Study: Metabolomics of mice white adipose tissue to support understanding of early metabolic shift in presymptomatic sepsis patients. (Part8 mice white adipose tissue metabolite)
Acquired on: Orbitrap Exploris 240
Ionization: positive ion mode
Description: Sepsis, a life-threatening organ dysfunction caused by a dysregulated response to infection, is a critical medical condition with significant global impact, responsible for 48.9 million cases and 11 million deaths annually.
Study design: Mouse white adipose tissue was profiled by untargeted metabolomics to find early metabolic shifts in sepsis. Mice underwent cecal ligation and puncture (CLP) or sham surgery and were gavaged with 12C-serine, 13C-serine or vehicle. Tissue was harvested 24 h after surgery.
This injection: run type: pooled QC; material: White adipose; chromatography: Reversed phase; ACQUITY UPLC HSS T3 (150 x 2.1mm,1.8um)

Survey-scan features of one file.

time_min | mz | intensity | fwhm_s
0.14 | 132.958 | 2.1e6 | 10
0.14 | 117.959 | 1.5e6 | 11
0.14 | 150.969 | 1.1e6 | 16
0.37 | 117.959 | 1.3e6 | 10
0.58 | 118.086 | 8.7e5 | 3
0.61 | 118.086 | 8.8e5 | 12
0.65 | 117.959 | 1.6e6 | 8
0.79 | 117.959 | 1.6e6 | 10
0.88 | 118.086 | 8.8e5 | 6
0.90 | 117.959 | 1.8e6 | 10
0.91 | 203.223 | 4.2e7 | 3
0.91 | 129.139 | 4.4e6 | 4
0.92 | 305.148 | 1.4e6 | 3
0.92 | 303.148 | 9.5e5 | 3
0.92 | 265.145 | 9.4e5 | 3
0.92 | 293.119 | 8.7e5 | 3
0.95 | 72.081 | 1.3e6 | 5
0.96 | 146.165 | 1.9e7 | 4
1.01 | 130.965 | 1.0e6 | 4
1.02 | 72.081 | 4.4e6 | 3
1.03 | 84.960 | 3.6e6 | 4
1.08 | 112.087 | 2.6e7 | 4
1.08 | 285.088 | 3.7e6 | 3
1.08 | 242.925 | 3.7e6 | 3
1.08 | 226.951 | 3.4e6 | 3
1.08 | 95.060 | 3.3e6 | 4
1.08 | 90.977 | 3.2e6 | 3
1.08 | 158.964 | 2.0e6 | 3
1.08 | 258.899 | 1.8e6 | 2
1.08 | 287.087 | 1.7e6 | 3
1.09 | 180.904 | 1.6e6 | 3
1.09 | 164.930 | 1.4e6 | 3
1.11 | 203.053 | 1.7e7 | 2
1.11 | 219.027 | 6.3e6 | 3
1.11 | 147.113 | 1.2e6 | 5
1.12 | 198.097 | 3.0e6 | 3
1.12 | 106.050 | 1.7e6 | 3
1.12 | 170.092 | 1.4e6 | 3
1.13 | 126.022 | 1.8e7 | 3
1.13 | 156.077 | 1.6e7 | 3
